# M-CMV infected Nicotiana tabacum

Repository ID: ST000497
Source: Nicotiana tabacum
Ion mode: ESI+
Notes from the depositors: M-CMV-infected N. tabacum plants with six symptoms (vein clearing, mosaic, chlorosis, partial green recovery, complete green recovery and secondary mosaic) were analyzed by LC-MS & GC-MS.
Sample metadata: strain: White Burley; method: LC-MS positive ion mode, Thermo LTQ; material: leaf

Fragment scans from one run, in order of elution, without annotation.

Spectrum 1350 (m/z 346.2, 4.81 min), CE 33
+ ≤ 10 % | 155.1, 257.3
++ 10–30 % | 172.9, 195.2
+++ 30–70 % | 275.3, 293.2, 311.0
++++ > 70 % | 213.0

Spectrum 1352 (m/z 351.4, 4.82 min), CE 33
+ ≤ 10 % | 282.1, 315.3
++ 10–30 % | 253.2, 334.4
+++ 30–70 % | 235.2, 281.2
++++ > 70 % | 333.2

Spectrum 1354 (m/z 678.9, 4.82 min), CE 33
+ ≤ 10 % | 235.2, 315.3, 514.6, 515.7, 563.3, 643.5
++ 10–30 % | 333.3, 661.3
++++ > 70 % | 351.2

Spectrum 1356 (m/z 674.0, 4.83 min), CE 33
++ 10–30 % | 347.2, 349.4, 413.4, 526.4, 543.8, 627.7, 637.3, 640.5
+++ 30–70 % | 501.3, 511.6, 513.7, 527.4, 529.6, 642.5, 655.7, 656.6
++++ > 70 % | 641.5, 657.6

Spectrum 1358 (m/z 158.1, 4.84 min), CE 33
+ ≤ 10 % | 56.9, 116.0, 139.0
++++ > 70 % | 101.9, 158.1

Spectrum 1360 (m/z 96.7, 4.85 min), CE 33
+ ≤ 10 % | 69.0
++++ > 70 % | 97.0

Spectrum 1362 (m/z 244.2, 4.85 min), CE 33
++++ > 70 % | 226.2

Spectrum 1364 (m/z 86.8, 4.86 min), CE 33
+ ≤ 10 % | 69.0
++++ > 70 % | 86.9

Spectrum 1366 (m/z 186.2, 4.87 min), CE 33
+ ≤ 10 % | 99.0, 110.1, 113.0, 154.0, 168.0
++ 10–30 % | 167.0, 169.0
+++ 30–70 % | 84.9
++++ > 70 % | 56.8, 70.9

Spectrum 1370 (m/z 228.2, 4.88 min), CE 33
+ ≤ 10 % | 95.0, 108.9, 151.1, 194.1
+++ 30–70 % | 175.0, 210.2
++++ > 70 % | 193.1, 211.2

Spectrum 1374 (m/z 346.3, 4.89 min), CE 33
+ ≤ 10 % | 195.2, 235.1, 257.2, 327.2, 328.3
++ 10–30 % | 154.9, 252.9, 310.5, 329.2
+++ 30–70 % | 275.3
++++ > 70 % | 172.8, 213.1, 293.1, 311.2

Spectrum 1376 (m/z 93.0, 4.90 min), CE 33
+ ≤ 10 % | 60.9, 64.9
++++ > 70 % | 92.9

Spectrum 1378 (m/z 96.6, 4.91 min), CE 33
+++ 30–70 % | 96.9
++++ > 70 % | 96.0

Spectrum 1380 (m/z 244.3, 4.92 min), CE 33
+ ≤ 10 % | 159.0, 177.0, 183.2, 187.1, 197.3, 198.1, 199.1, 209.1, 212.0, 213.0, 216.1
++ 10–30 % | 85.0, 211.1, 214.9, 225.3, 228.2
++++ > 70 % | 226.3, 227.2

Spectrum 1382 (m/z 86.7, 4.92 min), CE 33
+ ≤ 10 % | 58.9, 75.0, 76.9
++++ > 70 % | 86.8

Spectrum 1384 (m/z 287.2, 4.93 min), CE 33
+ ≤ 10 % | 87.9, 101.9, 105.9, 244.2, 269.2
++++ > 70 % | 270.4

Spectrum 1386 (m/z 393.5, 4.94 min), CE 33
++ 10–30 % | 362.3
++++ > 70 % | 361.3

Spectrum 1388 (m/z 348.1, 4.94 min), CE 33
+ ≤ 10 % | 155.1, 312.4
++ 10–30 % | 173.0, 195.1, 295.3, 313.1
++++ > 70 % | 213.0

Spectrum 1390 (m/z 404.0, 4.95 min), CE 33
++++ > 70 % | 387.1

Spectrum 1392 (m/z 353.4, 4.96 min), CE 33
+ ≤ 10 % | 236.3, 253.1, 324.3, 326.3, 334.6
++ 10–30 % | 317.3, 325.3, 336.4
+++ 30–70 % | 235.1
++++ > 70 % | 335.3

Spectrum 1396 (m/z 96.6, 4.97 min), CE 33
+++ 30–70 % | 97.0
++++ > 70 % | 95.9

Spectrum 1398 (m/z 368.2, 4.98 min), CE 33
+ ≤ 10 % | 239.0, 275.3, 287.3, 299.1, 323.2, 331.4, 338.8
++ 10–30 % | 211.1, 251.3, 305.3, 315.2, 321.1, 332.7, 335.3
+++ 30–70 % | 333.5, 349.2, 350.2
++++ > 70 % | 351.2

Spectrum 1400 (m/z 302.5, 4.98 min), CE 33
+ ≤ 10 % | 102.0, 106.1, 258.3
++ 10–30 % | 285.3
++++ > 70 % | 284.3

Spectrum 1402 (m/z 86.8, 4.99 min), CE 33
+ ≤ 10 % | 68.9
++++ > 70 % | 86.8

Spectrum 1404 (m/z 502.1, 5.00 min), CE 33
+ ≤ 10 % | 203.1, 213.4, 229.1, 259.1, 375.4, 455.2, 466.6, 467.4, 469.5, 470.5, 471.4, 484.5, 485.4
++ 10–30 % | 269.4, 449.2, 483.4
+++ 30–70 % | 287.2
++++ > 70 % | 305.3

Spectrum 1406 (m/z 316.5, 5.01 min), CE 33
+ ≤ 10 % | 106.9, 254.4, 256.3, 261.0, 281.4
++ 10–30 % | 280.3, 299.3
++++ > 70 % | 105.9, 298.3

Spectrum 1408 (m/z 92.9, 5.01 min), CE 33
+ ≤ 10 % | 60.9, 75.0
++++ > 70 % | 92.8

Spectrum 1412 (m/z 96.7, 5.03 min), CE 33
+++ 30–70 % | 96.9
++++ > 70 % | 95.8

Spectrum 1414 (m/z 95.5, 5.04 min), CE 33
+++ 30–70 % | 94.9
++++ > 70 % | 95.9

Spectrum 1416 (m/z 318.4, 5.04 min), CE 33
+ ≤ 10 % | 123.1, 149.0, 189.2, 211.3, 215.2, 233.2, 243.3, 254.2, 261.2, 301.4
++ 10–30 % | 175.0, 253.2, 272.2, 282.4, 299.3
+++ 30–70 % | 300.4
++++ > 70 % | 271.3

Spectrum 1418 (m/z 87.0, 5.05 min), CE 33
+ ≤ 10 % | 58.9, 68.9
++++ > 70 % | 86.8

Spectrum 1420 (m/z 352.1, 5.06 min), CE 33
+ ≤ 10 % | 217.3, 262.2, 289.2, 295.3, 309.4, 315.3, 316.4, 318.7, 320.2, 321.3
++ 10–30 % | 287.2, 305.2, 306.4, 317.4, 319.4
+++ 30–70 % | 335.3
++++ > 70 % | 333.3, 334.4

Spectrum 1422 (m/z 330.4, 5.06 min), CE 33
+ ≤ 10 % | 102.1, 105.9, 276.4, 286.4
++ 10–30 % | 294.2, 313.5
++++ > 70 % | 312.5

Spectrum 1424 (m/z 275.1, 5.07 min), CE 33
+ ≤ 10 % | 119.0, 135.0, 147.0, 159.2, 161.2, 175.0, 187.2, 191.2, 215.3, 256.5
++ 10–30 % | 137.0, 173.1, 199.2, 201.1, 213.2, 217.2, 239.2
++++ > 70 % | 257.2

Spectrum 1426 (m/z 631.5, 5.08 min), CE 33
+ ≤ 10 % | 381.2
++ 10–30 % | 470.5
++++ > 70 % | 469.4

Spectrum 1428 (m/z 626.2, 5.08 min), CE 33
+ ≤ 10 % | 239.1, 253.2, 340.3, 464.1
++ 10–30 % | 341.1
+++ 30–70 % | 428.5
++++ > 70 % | 429.2

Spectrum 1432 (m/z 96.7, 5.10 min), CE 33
++ 10–30 % | 97.0
++++ > 70 % | 95.9

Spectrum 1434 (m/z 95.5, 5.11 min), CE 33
++ 10–30 % | 95.0
++++ > 70 % | 95.9

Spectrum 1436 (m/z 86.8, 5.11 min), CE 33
++ 10–30 % | 86.0
++++ > 70 % | 86.9

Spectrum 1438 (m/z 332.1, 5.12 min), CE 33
++ 10–30 % | 149.0
++++ > 70 % | 314.9

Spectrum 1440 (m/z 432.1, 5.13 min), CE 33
++++ > 70 % | 415.2

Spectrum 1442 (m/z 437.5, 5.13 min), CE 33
+ ≤ 10 % | 209.1, 377.1, 407.4, 420.3
++ 10–30 % | 304.3, 418.6, 419.3
++++ > 70 % | 303.2

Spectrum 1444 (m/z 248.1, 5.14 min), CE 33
++++ > 70 % | 231.0

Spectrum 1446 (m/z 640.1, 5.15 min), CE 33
+ ≤ 10 % | 253.2, 340.9, 442.2, 478.2
++ 10–30 % | 355.1
++++ > 70 % | 443.1

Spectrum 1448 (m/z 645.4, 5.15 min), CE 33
++ 10–30 % | 484.4
++++ > 70 % | 483.4

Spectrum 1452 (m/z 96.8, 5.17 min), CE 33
+++ 30–70 % | 96.8
++++ > 70 % | 95.9

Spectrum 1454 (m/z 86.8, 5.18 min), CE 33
++ 10–30 % | 86.0
++++ > 70 % | 86.9

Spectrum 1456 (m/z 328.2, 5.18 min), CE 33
+ ≤ 10 % | 109.1, 145.0, 171.0, 199.1, 213.2, 235.2, 310.2, 311.1
++ 10–30 % | 155.1, 172.9, 239.3, 257.2
+++ 30–70 % | 293.2
++++ > 70 % | 275.3

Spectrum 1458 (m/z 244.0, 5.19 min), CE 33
+ ≤ 10 % | 151.0, 209.1, 227.2
++ 10–30 % | 153.1, 207.8, 225.3, 226.0
++++ > 70 % | 191.0

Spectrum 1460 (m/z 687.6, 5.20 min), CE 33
+ ≤ 10 % | 381.3, 395.3
++ 10–30 % | 484.3
++++ > 70 % | 483.3

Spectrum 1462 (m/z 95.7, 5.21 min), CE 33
+++ 30–70 % | 94.9
++++ > 70 % | 95.8

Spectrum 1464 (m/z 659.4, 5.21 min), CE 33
+ ≤ 10 % | 395.2
++ 10–30 % | 498.4
++++ > 70 % | 497.4

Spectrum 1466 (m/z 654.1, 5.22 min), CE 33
+ ≤ 10 % | 253.0, 492.2
++ 10–30 % | 355.1
++++ > 70 % | 456.9

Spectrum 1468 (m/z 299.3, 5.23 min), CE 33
+ ≤ 10 % | 119.0, 121.1, 146.1, 157.0, 159.1, 161.1, 183.0, 193.1, 197.2, 254.3, 281.2, 284.3
++ 10–30 % | 147.1, 171.1, 211.1, 253.3
++++ > 70 % | 145.1

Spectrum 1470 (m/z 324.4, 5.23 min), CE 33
+ ≤ 10 % | 113.0, 220.3, 221.3, 235.3, 239.2, 244.3, 258.2, 261.2, 262.3, 280.4, 286.4, 304.8
++ 10–30 % | 100.0, 287.3, 288.3, 307.4
+++ 30–70 % | 305.6
++++ > 70 % | 306.5

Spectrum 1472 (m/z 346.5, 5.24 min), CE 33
+ ≤ 10 % | 122.7, 201.2, 226.2, 273.3, 298.9
++ 10–30 % | 176.9, 178.2, 190.2, 217.1, 229.1, 267.3, 285.2, 288.9, 311.3
+++ 30–70 % | 328.6, 346.2
++++ > 70 % | 327.4, 329.4

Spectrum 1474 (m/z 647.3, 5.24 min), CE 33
+ ≤ 10 % | 306.5
+++ 30–70 % | 323.3
++++ > 70 % | 324.3

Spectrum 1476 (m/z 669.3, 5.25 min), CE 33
+ ≤ 10 % | 344.4, 347.4
+++ 30–70 % | 345.4
++++ > 70 % | 346.4

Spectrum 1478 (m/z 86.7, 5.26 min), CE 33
++ 10–30 % | 86.0
++++ > 70 % | 86.9

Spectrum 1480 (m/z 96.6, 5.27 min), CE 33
+ ≤ 10 % | 64.1, 68.1, 69.0, 78.9
++++ > 70 % | 96.8

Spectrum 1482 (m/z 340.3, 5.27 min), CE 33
+ ≤ 10 % | 137.1, 177.1, 195.3, 221.3, 229.2, 260.5, 303.8, 323.2
++ 10–30 % | 203.1, 243.2, 269.2, 304.6, 305.3
+++ 30–70 % | 261.2
++++ > 70 % | 287.2, 322.1

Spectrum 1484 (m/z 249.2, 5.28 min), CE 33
+ ≤ 10 % | 194.1
++++ > 70 % | 193.1

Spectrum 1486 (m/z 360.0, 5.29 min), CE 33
+ ≤ 10 % | 297.3, 341.4
++ 10–30 % | 163.0
++++ > 70 % | 342.9

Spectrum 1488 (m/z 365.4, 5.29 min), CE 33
+ ≤ 10 % | 319.3, 333.1, 347.4
++ 10–30 % | 244.1
++++ > 70 % | 243.1

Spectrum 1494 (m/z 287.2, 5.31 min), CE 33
+ ≤ 10 % | 159.1, 175.2, 177.2, 185.2, 191.2, 201.2, 213.2, 227.2
++ 10–30 % | 163.1, 173.2, 187.1, 199.2, 203.2, 243.1, 245.3
+++ 30–70 % | 205.0, 229.1
++++ > 70 % | 269.2

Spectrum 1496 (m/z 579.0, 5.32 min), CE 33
++++ > 70 % | 301.2

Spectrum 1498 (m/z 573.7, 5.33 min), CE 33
++ 10–30 % | 295.1, 301.2, 502.6, 505.8, 513.3, 527.3, 528.3, 529.4, 534.8, 537.6, 553.2
+++ 30–70 % | 526.3, 540.6, 542.5, 554.5, 555.4, 556.4
++++ > 70 % | 541.6

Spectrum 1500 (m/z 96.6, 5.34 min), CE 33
++ 10–30 % | 96.9
++++ > 70 % | 95.8

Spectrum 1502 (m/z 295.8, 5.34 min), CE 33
+ ≤ 10 % | 219.1, 221.1, 236.4, 249.1, 259.2, 268.5, 278.2, 280.8
++ 10–30 % | 232.9, 250.9, 263.4
++++ > 70 % | 227.0, 277.1

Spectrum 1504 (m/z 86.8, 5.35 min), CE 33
+ ≤ 10 % | 69.0, 70.0
++++ > 70 % | 86.8

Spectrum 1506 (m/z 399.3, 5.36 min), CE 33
+ ≤ 10 % | 300.3
+++ 30–70 % | 198.9
++++ > 70 % | 299.3

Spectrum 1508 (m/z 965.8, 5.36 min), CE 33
+ ≤ 10 % | 519.5, 525.4, 803.8
++ 10–30 % | 682.7, 688.6
+++ 30–70 % | 687.6
++++ > 70 % | 681.6

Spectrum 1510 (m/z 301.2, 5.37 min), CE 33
+ ≤ 10 % | 109.0, 173.1, 217.2, 269.3, 284.2
++ 10–30 % | 193.2, 241.4, 255.3
+++ 30–70 % | 245.1, 283.2
++++ > 70 % | 282.3

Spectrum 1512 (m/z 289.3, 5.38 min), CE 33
+ ≤ 10 % | 135.0, 201.2, 215.2, 229.3, 245.2
++ 10–30 % | 231.2
++++ > 70 % | 271.3
